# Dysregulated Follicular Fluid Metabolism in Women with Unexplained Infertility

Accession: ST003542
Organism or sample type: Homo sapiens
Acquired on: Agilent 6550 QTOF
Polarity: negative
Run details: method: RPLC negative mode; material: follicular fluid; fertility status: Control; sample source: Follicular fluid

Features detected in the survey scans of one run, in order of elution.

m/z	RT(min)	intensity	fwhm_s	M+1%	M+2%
479.000	5.64	7.9e2	19	-	-
117.924	5.64	7.7e2	75	-	-
124.887	5.64	7.3e2	75	-	-
494.984	5.64	7.0e2	23	-	-
565.187	5.64	5.0e2	17	-	-
254.981	5.71	1.9e3	106	-	-
328.985	5.71	1.3e3	42	-	-
271.828	5.71	1.1e3	114	-	-
246.994	5.71	8.2e2	20	-	-
340.149	5.71	6.0e2	14	-	-
318.047	5.71	5.3e2	25	-	-
366.063	5.73	4.6e3	25	-	-
352.044	5.73	2.5e3	20	-	-
390.992	5.73	1.6e3	53	-	-
619.326	5.73	1.5e3	15	-	-
583.347	5.73	1.4e3	17	-	-
342.983	5.73	1.4e3	25	-	-
288.988	5.73	1.3e3	63	-	-
189.863	5.73	1.0e3	127	-	-
281.057	5.73	8.6e2	70	-	-
519.004	5.73	7.1e2	27	-	-
435.998	5.73	6.4e2	22	-	-
161.871	5.73	5.5e2	10	-	-
576.260	5.73	5.2e2	10	-	-
431.155	5.77	1.9e3	20	-	-
368.991	5.77	1.6e3	22	-	-
345.140	5.77	1.6e3	31	-	-
386.162	5.77	1.5e3	52	-	-
456.999	5.77	1.4e3	39	-	-
386.996	5.77	1.3e3	25	-	-
150.882	5.77	1.0e3	187	-	-
194.077	5.77	1.0e3	77	-	-
462.166	5.77	9.7e2	26	-	-
194.985	5.77	9.7e2	51	-	-
510.994	5.77	8.0e2	36	-	-
263.845	5.80	3.8e3	159	-	-
221.149	5.80	1.6e3	37	-	-
136.887	5.80	1.6e3	248	-	-
262.986	5.80	1.4e3	22	-	-
376.984	5.80	1.4e3	81	-	-
